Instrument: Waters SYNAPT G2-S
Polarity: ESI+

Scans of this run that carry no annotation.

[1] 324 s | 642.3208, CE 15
120.046,0.232
138.096,0.391
201.122,0.342
212.196,0.236
225.127,0.240
253.165,0.322
483.557,0.212
523.290,0.497
548.239,0.232
617.390,0.216
627.941,0.371
629.602,0.252
642.312,0.283
642.325,1.000

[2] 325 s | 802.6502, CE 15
131.085,0.232
661.788,0.260
720.130,0.359
725.831,0.225
732.958,0.348
735.185,0.486
744.353,0.384
746.034,0.254
771.669,0.342
787.405,0.644
790.810,0.264
796.384,0.401
802.641,0.430
802.654,1.000

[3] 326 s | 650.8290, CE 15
84.083,0.468
127.038,0.427
245.071,0.436
439.355,0.445
470.149,0.445
478.756,0.608
543.022,0.499
550.020,0.417
589.990,0.599
600.842,0.499
623.144,0.726
638.665,0.644
641.290,0.472
646.304,1.000

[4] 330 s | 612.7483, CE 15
84.044,0.327
86.097,1.000
181.060,0.484
205.797,0.308
322.153,0.308
367.252,0.296
404.794,0.340
490.582,0.579
534.639,0.377
573.280,0.377
574.260,0.516
599.299,0.390
610.265,0.616
612.745,0.937

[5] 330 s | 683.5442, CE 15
222.122,0.738
231.099,0.524
268.129,0.809
278.889,0.559
304.919,0.619
383.668,0.631
418.224,0.524
498.766,0.631
522.222,0.548
550.276,0.940
575.580,0.845
661.374,1.000
676.809,0.905
679.374,0.714

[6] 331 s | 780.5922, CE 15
283.161,0.492
292.129,0.522
319.209,0.485
515.282,0.567
729.164,0.657
734.189,0.739
749.069,0.619
758.784,0.649
769.512,0.492
773.005,0.761
773.253,0.530
776.759,0.507
777.605,0.873
780.593,1.000

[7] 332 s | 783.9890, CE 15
530.316,0.136
623.976,0.155
629.030,0.144
689.861,0.210
694.587,0.180
741.426,0.180
752.229,0.241
758.124,0.505
761.403,0.210
769.249,0.251
779.883,0.154
780.379,0.251
781.196,0.188
783.983,1.000

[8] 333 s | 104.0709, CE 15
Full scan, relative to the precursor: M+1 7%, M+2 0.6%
55.789,1.000
77.971,0.625
89.671,0.625

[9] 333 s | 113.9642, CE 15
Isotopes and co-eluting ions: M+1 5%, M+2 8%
73.070,1.000

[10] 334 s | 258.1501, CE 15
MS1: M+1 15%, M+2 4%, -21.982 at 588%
107.082,0.588
131.082,0.549
134.093,1.000
141.022,0.529
144.081,0.451
155.088,0.569
176.061,0.569
179.114,0.490
182.911,0.706
198.935,0.569
207.961,0.510
216.941,0.569
228.073,0.765
241.049,0.490

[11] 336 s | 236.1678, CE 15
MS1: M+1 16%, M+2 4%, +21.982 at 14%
59.032,0.333
82.069,0.729
87.063,0.876
88.066,0.388
89.043,0.440
92.945,0.290
105.073,0.284
113.953,0.420
115.095,1.000
117.072,0.285
148.991,0.304
167.013,0.391
178.138,0.353
236.165,0.570

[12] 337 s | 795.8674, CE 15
216.100,0.371
219.135,0.424
296.126,1.000
315.167,0.482
367.203,0.357
394.097,0.530
637.320,0.447
731.150,0.376
737.321,0.379
739.909,0.360
769.416,0.541
781.443,0.711
786.859,0.391
793.882,0.725

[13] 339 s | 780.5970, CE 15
129.103,0.208
459.255,0.260
600.052,0.114
761.760,0.170
762.703,0.147
769.654,0.185
776.375,0.146
777.180,0.185
777.193,0.219
777.395,0.467
777.593,0.118
777.795,0.172
778.397,0.140
780.590,1.000

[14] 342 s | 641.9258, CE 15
84.081,0.230
112.088,0.108
129.105,0.242
173.130,0.118
231.124,0.119
258.158,0.097
487.241,0.121
500.805,0.118
506.255,0.125
559.567,0.184
579.699,0.157
613.476,0.100
627.119,0.108
641.927,1.000

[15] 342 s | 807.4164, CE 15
555.254,0.351
665.729,0.419
748.524,0.406
772.913,0.375
783.277,0.404
787.614,0.362
788.190,0.419
800.646,0.414
802.406,0.501
803.015,0.388
804.248,0.625
805.768,0.651
807.404,0.580
807.422,1.000

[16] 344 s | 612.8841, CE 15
65.963,0.314
85.944,0.321
86.097,0.237
108.944,0.286
118.138,0.263
120.081,0.317
127.939,0.235
175.120,0.382
201.123,0.339
247.057,0.235
575.581,0.222
594.282,0.226
595.450,0.237
612.884,1.000

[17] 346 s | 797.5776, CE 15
271.060,0.110
498.231,0.222
670.442,0.083
678.452,0.070
738.609,0.076
777.009,0.110
777.206,0.091
785.253,0.103
790.406,0.105
794.404,0.074
794.744,0.094
794.918,0.082
795.070,0.071
797.576,1.000

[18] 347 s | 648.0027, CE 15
84.080,0.351
129.104,0.282
230.151,0.328
511.951,0.293
581.057,0.250
599.076,0.349
603.733,0.482
626.300,0.595
641.313,0.314
642.595,0.316
642.889,0.342
645.084,0.300
645.707,0.283
647.998,1.000

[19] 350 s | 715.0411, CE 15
86.097,0.080
231.123,0.078
634.593,0.054
634.832,0.078
635.086,0.049
681.693,0.103
684.253,0.075
687.852,0.049
701.729,0.062
703.359,0.049
706.351,0.051
709.201,0.054
712.377,0.070
715.042,1.000

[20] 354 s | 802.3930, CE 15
589.625,0.046
734.264,0.052
744.614,0.057
750.053,0.054
752.617,0.045
789.287,0.054
793.367,0.065
797.627,0.053
797.890,0.064
798.886,0.049
800.072,0.081
800.757,0.049
800.802,0.047
802.391,1.000

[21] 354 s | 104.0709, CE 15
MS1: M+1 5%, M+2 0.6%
52.637,0.410
58.246,0.312
67.684,1.000

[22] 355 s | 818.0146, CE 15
84.044,0.180
696.898,0.173
745.771,0.177
750.553,0.234
758.024,0.178
776.423,0.200
779.897,0.237
797.756,0.314
809.362,0.231
810.051,0.213
814.573,0.345
814.814,0.184
815.862,0.173
818.014,1.000

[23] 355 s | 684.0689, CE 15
120.080,0.826
129.103,0.586
136.075,0.647
547.779,0.538
565.307,0.736
608.649,0.496
633.820,0.540
637.979,0.486
647.814,0.458
650.089,0.496
655.574,0.462
669.322,1.000
676.704,0.769
678.777,0.519

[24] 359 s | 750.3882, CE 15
70.066,0.124
86.098,0.259
110.073,0.126
120.082,0.115
121.086,0.120
136.076,0.229
591.970,0.118
651.506,0.113
691.445,0.150
732.837,0.117
735.359,0.121
739.609,0.129
748.370,0.268
750.384,1.000

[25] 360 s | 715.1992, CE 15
84.082,0.313
86.096,0.403
120.082,0.480
129.104,0.516
201.121,0.322
332.201,0.297
540.691,0.287
635.844,0.325
647.852,0.581
654.355,0.494
691.019,0.645
697.024,0.414
703.156,0.346
715.202,1.000

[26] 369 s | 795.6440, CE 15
84.081,0.883
86.097,0.813
120.082,1.000
129.103,0.857
665.190,0.732
684.983,0.684
782.231,0.639
784.028,0.689
784.244,0.788
793.417,0.711
793.646,0.668
793.854,0.895
794.077,0.736
794.090,0.813

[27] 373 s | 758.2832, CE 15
86.097,0.750
136.076,0.630
189.227,1.000
199.070,0.435
242.133,0.385
296.925,0.385
578.227,0.990
614.343,0.613
713.379,0.560
725.148,0.400
732.877,0.660
737.415,0.460
751.403,0.420
754.389,0.500

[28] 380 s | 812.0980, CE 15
60.935,0.672
69.962,0.818
70.916,0.723
83.907,0.733
109.051,0.757
110.071,0.635
112.038,0.716
136.076,0.650
140.177,0.634
140.990,0.839
280.145,0.607
348.901,0.652
408.280,1.000
758.790,0.835

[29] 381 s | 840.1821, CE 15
120.081,0.845
136.075,0.617
231.182,0.565
343.091,0.549
390.342,1.000
600.774,0.808
620.359,0.782
708.969,0.513
773.751,0.726
779.000,0.565
784.432,0.839
795.412,0.554
799.734,0.527
837.206,0.508

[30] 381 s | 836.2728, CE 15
70.066,0.949
120.082,0.780
129.068,0.923
136.077,0.712
141.067,0.762
521.545,0.712
575.729,0.873
688.856,1.000
703.281,0.890
736.892,0.788
746.699,0.737
765.031,0.830
768.396,0.847
815.075,0.720

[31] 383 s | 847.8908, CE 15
52.075,0.832
54.005,0.517
73.937,0.631
76.906,0.771
78.975,0.599
110.070,0.700
116.944,0.541
120.081,1.000
123.053,0.846
807.643,0.509
830.153,0.545
840.700,0.494
844.595,0.770
847.891,0.484

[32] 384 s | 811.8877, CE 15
86.097,0.416
110.071,0.478
120.082,1.000
136.076,0.838
572.238,0.482
724.980,0.719
728.772,0.496
772.301,0.582
775.257,0.525
790.273,0.431
795.266,0.618
799.471,0.431
805.485,0.838
809.084,0.435

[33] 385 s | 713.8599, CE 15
84.081,0.637
86.098,1.000
110.071,0.692
129.065,0.583
156.074,0.575
354.807,1.000
373.729,0.610
412.230,0.528
443.243,0.514
658.633,0.617
689.993,0.802
690.670,0.884
693.378,0.555
713.852,0.747

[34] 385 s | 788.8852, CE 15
84.045,1.000
328.178,0.529
347.721,0.601
359.705,0.731
531.280,0.717
558.361,0.507
632.485,0.608
645.390,0.739
728.278,0.601
747.198,0.666
753.415,0.608
757.538,0.550
783.528,0.536
783.733,0.695

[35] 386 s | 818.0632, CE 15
86.097,0.850
110.072,0.743
120.081,0.797
129.103,0.425
227.071,0.483
239.118,0.459
589.451,0.561
604.332,0.425
625.328,1.000
710.680,0.483
750.761,0.454
790.973,0.464
800.583,0.541
811.710,0.531

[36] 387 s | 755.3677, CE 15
64.033,1.000
71.023,0.645
74.083,0.637
77.037,0.438
84.045,0.619
84.052,0.444
86.939,0.438
125.114,0.445
144.849,0.521
154.151,0.506
172.897,0.531
263.071,0.516
328.800,0.580
399.928,0.457

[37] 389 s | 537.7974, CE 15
89.060,0.791
95.049,0.527
113.055,0.517
125.025,0.472
177.109,0.472
245.097,0.561
261.132,0.615
331.179,0.648
337.095,0.461
378.182,0.561
408.194,0.539
424.787,0.659
437.238,1.000
509.256,0.472

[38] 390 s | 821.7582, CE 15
110.072,0.786
136.077,1.000
308.666,0.771
486.805,0.597
518.286,0.726
554.561,0.733
611.588,0.688
643.338,0.604
664.471,0.801
731.892,0.741
763.732,0.710
785.375,0.680
786.624,0.688
816.174,0.741

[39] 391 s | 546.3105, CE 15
86.097,0.738
133.089,0.595
194.030,0.643
196.062,0.655
233.067,0.631
277.100,0.524
283.177,0.524
289.121,0.560
371.238,1.000
419.223,0.655
501.735,0.643
508.193,0.607
525.254,0.524
531.242,0.631

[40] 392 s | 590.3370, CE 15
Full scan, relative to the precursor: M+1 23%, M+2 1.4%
72.061,0.737
82.909,1.000
89.060,0.483
112.068,0.636
133.086,0.458
140.001,0.503
180.015,0.855
181.042,0.544
181.873,0.467
215.793,0.685
232.930,0.456
241.802,0.764
289.071,0.457
353.991,0.788

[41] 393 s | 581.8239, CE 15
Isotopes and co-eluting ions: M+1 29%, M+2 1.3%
73.029,0.333
133.086,0.393
140.839,1.000
148.051,0.720
185.972,0.952
196.125,0.351
223.977,0.613
349.691,0.952
425.286,0.768
504.534,0.411
510.761,0.470
520.297,0.363
556.823,0.577
563.681,0.536

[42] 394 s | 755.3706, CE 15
134.046,0.530
221.076,0.671
396.366,0.570
432.157,0.618
701.700,0.919
710.677,0.731
717.347,0.953
729.677,0.523
737.112,0.758
746.362,0.631
746.613,0.528
746.627,0.716
751.122,1.000
751.516,0.893

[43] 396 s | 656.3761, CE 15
51.977,0.535
54.991,0.385
70.893,0.385
72.932,0.448
77.913,0.582
85.964,0.461
87.045,0.524
115.943,0.410
133.086,0.712
148.116,0.668
196.193,1.000
222.229,0.480
303.252,0.750
394.107,0.602

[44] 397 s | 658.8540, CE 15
209.074,0.578
246.121,0.820
271.115,0.565
333.153,0.889
377.176,0.808
377.183,0.611
437.238,0.578
464.698,0.746
465.232,0.758
481.260,1.000
503.243,0.510
509.262,0.493
580.289,0.795
641.341,0.609

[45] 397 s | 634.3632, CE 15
73.028,0.730
109.102,0.558
377.180,0.670
383.018,0.609
384.060,0.528
414.317,0.578
465.243,1.000
529.794,0.842
530.987,0.609
561.563,0.558
601.793,0.670
623.355,0.558
630.338,0.771
630.912,0.548

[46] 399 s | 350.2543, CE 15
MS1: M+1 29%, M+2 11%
87.063,1.000
88.066,0.102
89.042,0.172
115.059,0.241
115.094,0.917
116.058,0.146
143.090,0.320
171.119,0.298
183.122,0.104
189.047,0.084
206.065,0.082
227.867,0.087
272.067,0.099
350.252,0.129

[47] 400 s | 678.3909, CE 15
68.055,0.582
89.060,1.000
199.094,0.517
341.068,0.494
386.717,0.648
422.208,0.527
452.938,0.505
484.304,0.583
522.754,0.494
528.034,0.637
550.713,0.835
557.170,0.604
647.041,0.692
665.816,0.857

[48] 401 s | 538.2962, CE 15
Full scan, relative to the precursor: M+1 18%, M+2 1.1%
62.952,0.510
66.953,0.392
67.921,1.000
73.029,0.650
87.047,0.362
89.060,0.607
93.056,0.366
100.856,0.448
133.086,0.552
138.057,0.522
155.917,0.463
188.889,0.376
237.027,0.437
269.017,0.695

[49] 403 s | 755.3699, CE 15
84.082,0.707
112.087,0.500
184.072,0.693
221.076,0.575
377.155,0.500
580.251,0.533
613.047,0.573
652.943,1.000
719.354,0.730
736.572,0.520
746.108,0.593
750.617,0.859
750.860,0.960
751.126,0.513

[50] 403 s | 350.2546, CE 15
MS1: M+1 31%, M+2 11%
59.032,0.241
68.967,0.082
87.062,0.871
88.066,0.091
89.042,0.225
91.021,0.077
107.052,0.083
115.057,0.373
115.094,1.000
143.089,0.196
144.089,0.098
171.118,0.202
245.162,0.093
350.256,0.120

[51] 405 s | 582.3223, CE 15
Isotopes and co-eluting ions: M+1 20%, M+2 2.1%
52.927,0.673
56.947,0.624
73.028,0.716
74.920,0.590
84.879,0.584
88.024,1.000
89.059,0.619
102.970,0.637
114.916,0.609
136.958,0.601
138.981,0.639
154.039,0.578
183.816,0.587
200.135,0.662

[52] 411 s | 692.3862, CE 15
87.046,0.137
133.082,0.089
165.066,0.072
172.077,0.081
202.915,0.311
222.888,0.107
225.070,0.078
234.988,1.000
246.155,0.073
252.996,0.118
304.186,0.093
364.198,0.076
432.394,0.082
482.219,0.103

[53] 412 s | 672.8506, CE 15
96.045,1.000
126.056,0.339
212.109,0.567
249.137,0.354
276.048,0.346
281.281,0.362
289.126,0.441
295.270,0.386
349.161,0.354
404.435,0.551
447.101,0.394
501.186,0.315
598.786,0.465
639.346,0.323

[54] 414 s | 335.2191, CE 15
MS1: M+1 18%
109.102,0.082
148.041,0.083
150.099,0.064
160.078,0.065
189.887,0.082
189.991,0.067
213.106,0.085
224.069,0.079
242.051,0.095
251.032,0.073
257.084,0.080
277.146,0.077
318.210,0.091
335.219,1.000

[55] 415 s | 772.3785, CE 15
126.056,0.412
349.177,0.597
393.139,0.597
411.979,0.664
502.567,0.580
510.619,0.546
582.825,0.470
639.999,0.697
650.019,0.462
661.181,1.000
673.004,0.563
681.065,0.681
747.939,0.428
755.621,0.437

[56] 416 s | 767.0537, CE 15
167.084,0.548
217.131,0.460
241.086,0.437
377.189,0.516
439.238,0.643
458.299,0.667
652.478,0.428
659.847,0.595
707.343,0.698
713.758,0.516
755.976,0.595
761.246,0.754
764.110,1.000
765.054,0.841

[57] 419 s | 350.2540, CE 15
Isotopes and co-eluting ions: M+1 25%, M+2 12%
59.032,0.155
62.989,0.041
87.027,0.145
87.063,1.000
88.065,0.121
89.043,0.098
91.021,0.130
115.021,0.062
115.057,0.289
115.093,0.552
116.059,0.051
116.096,0.162
143.088,0.329
171.121,0.255

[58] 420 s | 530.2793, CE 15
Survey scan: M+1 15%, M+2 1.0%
83.050,0.560
103.056,0.493
185.019,0.520
202.972,0.613
275.148,0.467
298.704,0.720
299.157,0.880
353.077,0.480
356.202,0.560
382.051,0.707
397.964,0.800
408.983,0.533
433.109,0.707
453.532,1.000

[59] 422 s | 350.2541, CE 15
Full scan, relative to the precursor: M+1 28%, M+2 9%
59.032,0.252
65.922,0.171
68.983,0.175
87.027,0.192
87.062,0.882
89.042,0.256
110.937,0.178
115.058,0.331
115.094,1.000
116.095,0.213
131.931,0.146
143.088,0.264
146.885,0.154
171.121,0.394

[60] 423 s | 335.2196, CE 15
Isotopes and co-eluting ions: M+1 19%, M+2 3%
83.036,0.045
107.085,0.058
147.996,0.062
191.107,0.063
253.026,0.048
261.112,0.063
283.214,0.046
287.816,0.047
299.181,0.047
317.212,0.070
319.229,0.047
320.242,0.062
335.218,1.000
335.224,0.461

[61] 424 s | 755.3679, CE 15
93.073,0.235
175.126,0.228
195.094,0.273
277.059,0.220
324.145,0.217
636.648,0.254
654.023,0.501
677.910,0.295
681.658,0.277
700.043,0.228
710.669,0.370
747.119,0.448
751.611,0.303
755.370,1.000

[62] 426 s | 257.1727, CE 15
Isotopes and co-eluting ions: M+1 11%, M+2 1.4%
52.909,0.290
60.914,0.144
61.044,0.177
62.073,0.142
73.055,0.126
84.888,0.120
106.107,0.131
148.846,0.174
170.807,0.172
173.796,0.167
182.099,0.140
186.797,0.182
255.089,0.128
257.173,1.000

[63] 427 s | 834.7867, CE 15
86.098,0.726
88.047,0.786
120.081,0.993
144.033,0.889
312.692,0.882
491.351,0.860
582.327,0.778
614.349,0.786
765.388,0.712
789.849,0.889
818.721,0.882
824.064,0.734
829.439,1.000
832.844,0.741

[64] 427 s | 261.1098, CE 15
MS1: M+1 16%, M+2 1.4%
121.081,0.431
121.090,0.464
133.105,0.423
134.096,0.587
136.972,0.495
165.075,0.474
165.980,0.423
182.005,0.526
184.900,0.711
191.000,0.463
202.010,0.722
202.911,0.639
220.921,0.448
261.111,1.000

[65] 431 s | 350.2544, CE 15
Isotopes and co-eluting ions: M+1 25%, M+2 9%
59.031,0.155
67.902,0.069
87.063,1.000
87.102,0.099
88.066,0.088
89.042,0.159
91.021,0.085
115.057,0.385
115.094,0.967
116.098,0.127
143.089,0.375
160.116,0.068
171.120,0.320
332.155,0.074

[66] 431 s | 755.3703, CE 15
120.081,0.467
129.104,0.513
160.080,0.336
203.067,0.376
335.086,1.000
375.208,0.509
615.818,0.332
643.338,0.398
691.516,0.420
737.682,0.336
738.703,0.460
748.184,0.354
752.205,0.412
755.369,0.500

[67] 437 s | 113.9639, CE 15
57.164,0.366
91.054,1.000
101.124,0.415

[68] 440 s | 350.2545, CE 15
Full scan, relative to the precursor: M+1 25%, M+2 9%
59.032,0.194
61.041,0.098
87.027,0.106
87.063,0.827
88.062,0.082
89.042,0.193
91.021,0.121
105.074,0.088
115.058,0.434
115.094,1.000
116.093,0.090
117.074,0.075
143.089,0.274
171.120,0.515

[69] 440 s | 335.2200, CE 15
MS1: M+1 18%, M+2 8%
95.085,0.044
108.085,0.085
151.122,0.046
156.977,0.057
172.038,0.050
177.804,0.057
181.058,0.048
198.020,0.055
203.071,0.070
251.071,0.043
317.009,0.044
317.211,0.045
317.298,0.062
335.220,1.000

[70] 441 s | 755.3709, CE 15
110.071,0.751
234.105,0.560
369.410,0.672
573.805,0.568
579.273,0.752
696.099,0.920
708.386,0.744
737.537,0.712
739.704,0.696
746.337,1.000
750.860,0.664
751.128,0.724
752.274,0.648
753.694,0.576

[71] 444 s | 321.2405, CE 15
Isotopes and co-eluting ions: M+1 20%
77.038,0.129
117.960,0.086
132.128,0.089
137.022,0.116
147.066,0.110
174.058,0.148
195.106,0.113
208.078,0.093
238.136,0.082
258.010,0.101
306.176,0.087
311.755,0.093
321.237,0.420
321.244,1.000

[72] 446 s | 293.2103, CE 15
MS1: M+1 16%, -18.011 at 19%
79.055,0.950
83.050,0.697
95.050,0.631
105.073,0.671
109.102,0.718
117.071,0.895
156.975,0.658
171.063,0.684
173.135,1.000
219.173,0.658
225.142,0.724
275.211,0.658
281.052,0.776
293.214,0.663

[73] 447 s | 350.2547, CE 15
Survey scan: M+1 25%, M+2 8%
59.031,0.215
61.010,0.075
87.027,0.072
87.063,0.950
88.063,0.133
89.042,0.156
91.021,0.173
105.074,0.077
115.058,0.448
115.094,1.000
116.096,0.178
143.090,0.340
171.121,0.434
172.123,0.104

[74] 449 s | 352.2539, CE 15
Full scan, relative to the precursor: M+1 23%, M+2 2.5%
59.031,0.417
62.990,0.193
87.063,0.970
88.060,0.252
88.065,0.376
89.042,0.408
91.021,0.329
115.058,0.438
115.094,1.000
116.098,0.490
117.088,0.254
117.093,0.199
139.942,0.358
171.121,0.251

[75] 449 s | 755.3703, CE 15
102.057,0.818
120.085,0.648
130.050,0.760
193.107,0.548
221.077,0.789
442.219,0.558
447.207,0.558
487.752,0.750
635.085,0.894
699.325,0.539
710.685,1.000
714.989,0.683
747.367,0.804
751.374,0.664

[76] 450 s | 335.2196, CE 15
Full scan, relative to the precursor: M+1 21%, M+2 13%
100.938,0.041
122.095,0.053
144.989,0.050
151.086,0.046
152.093,0.043
203.177,0.047
247.097,0.039
277.176,0.047
277.266,0.062
280.194,0.067
292.242,0.039
293.079,0.042
319.305,0.051
335.220,1.000

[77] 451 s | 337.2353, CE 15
81.071,0.152
122.070,0.130
125.060,0.170
173.031,0.144
189.030,0.137
194.061,0.211
221.120,0.141
236.090,0.263
240.080,0.178
252.165,0.207
269.085,0.207
277.168,0.178
299.081,0.148
337.237,1.000

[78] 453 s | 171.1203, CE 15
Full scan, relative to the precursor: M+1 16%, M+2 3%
90.047,0.519
92.051,0.413
104.047,0.304
116.912,0.587
120.080,0.543
128.050,0.848
128.061,0.477
128.967,0.435
132.054,0.326
137.134,0.304
145.085,1.000
156.096,0.717

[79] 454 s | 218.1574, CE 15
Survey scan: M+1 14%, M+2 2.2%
77.040,0.490
79.038,0.821
79.054,0.606
95.049,0.608
120.092,0.569
128.061,0.646
132.090,0.510
148.074,0.726
153.072,0.882
161.121,0.921
174.035,0.921
174.131,0.510
177.055,1.000
191.126,0.667

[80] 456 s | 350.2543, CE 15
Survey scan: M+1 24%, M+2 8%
59.031,0.206
87.026,0.076
87.063,1.000
88.063,0.075
88.066,0.069
89.042,0.176
91.021,0.090
105.073,0.080
115.058,0.357
115.094,0.958
116.095,0.108
143.089,0.313
171.121,0.393
350.254,0.083

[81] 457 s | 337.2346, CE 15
58.889,0.156
105.072,0.160
121.033,0.160
129.070,0.204
139.007,0.156
146.092,0.136
163.152,0.140
222.112,0.180
258.075,0.140
269.193,0.164
278.179,0.264
301.904,0.160
323.207,0.168
337.233,1.000

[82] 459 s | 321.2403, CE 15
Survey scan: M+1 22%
69.070,0.097
91.054,0.123
93.071,0.143
94.065,0.110
105.072,0.125
110.073,0.105
110.989,0.109
142.054,0.103
145.029,0.110
165.039,0.138
192.088,0.175
206.115,0.165
252.138,0.098
321.240,1.000

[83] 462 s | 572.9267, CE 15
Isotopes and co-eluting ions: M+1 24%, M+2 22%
91.054,0.442
115.060,0.331
139.052,0.370
157.067,0.312
219.052,0.338
229.147,0.266
247.095,0.266
331.104,1.000
366.445,0.604
372.285,0.260
380.094,0.312
408.717,0.370
478.321,0.364
556.313,0.325

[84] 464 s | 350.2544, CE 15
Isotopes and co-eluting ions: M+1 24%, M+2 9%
59.031,0.204
87.027,0.086
87.063,0.941
89.042,0.189
91.021,0.113
115.058,0.311
115.094,1.000
116.097,0.099
117.074,0.066
117.091,0.052
133.105,0.050
143.089,0.339
171.121,0.383
172.123,0.059

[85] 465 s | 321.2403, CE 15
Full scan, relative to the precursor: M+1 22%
91.054,0.124
117.072,0.096
134.989,0.116
157.092,0.119
164.155,0.134
165.155,0.109
171.093,0.131
191.000,0.134
200.912,0.101
276.090,0.124
281.057,0.099
283.171,0.148
305.296,0.200
321.240,1.000

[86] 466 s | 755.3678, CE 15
176.054,1.000
404.192,0.377
406.159,0.237
588.250,0.293
620.286,0.285
666.347,0.317
666.657,0.341
672.000,0.354
678.305,0.563
711.002,0.293
722.100,0.261
722.352,0.377
746.613,0.393
746.877,0.247

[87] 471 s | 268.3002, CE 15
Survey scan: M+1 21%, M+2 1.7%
105.069,0.209
107.051,0.108
123.080,0.111
124.020,0.105
128.051,0.105
129.072,0.111
137.060,0.120
174.906,0.168
179.964,0.168
183.118,0.177
196.167,0.111
233.185,0.120
240.093,0.105
268.300,1.000

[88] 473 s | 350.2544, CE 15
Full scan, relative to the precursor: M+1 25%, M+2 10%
53.966,0.170
59.031,0.178
61.927,0.187
82.005,0.302
84.050,0.170
87.062,1.000
115.059,0.274
115.094,0.974
133.977,0.185
140.892,0.201
143.089,0.548
169.010,0.244
171.120,0.251
210.161,0.247

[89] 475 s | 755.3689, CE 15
122.061,0.572
221.074,0.581
222.077,0.543
231.245,1.000
468.188,0.600
529.172,0.543
668.345,0.600
681.517,0.552
695.667,0.619
699.556,0.743
703.677,0.686
726.029,0.743
747.115,0.953
750.624,0.552

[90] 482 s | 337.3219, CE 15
52.947,0.022
71.924,0.025
84.088,0.021
85.880,0.036
87.024,0.020
96.134,0.023
121.027,0.025
122.880,0.018
128.933,0.019
136.838,0.023
138.144,0.025
189.065,0.019
273.113,0.019
337.322,1.000

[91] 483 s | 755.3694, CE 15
489.349,0.573
515.140,0.527
588.074,0.727
598.305,0.573
610.640,0.664
624.061,0.564
626.652,0.955
696.300,0.546
696.349,0.536
707.083,0.564
709.017,0.609
717.852,0.727
737.456,0.664
753.770,1.000
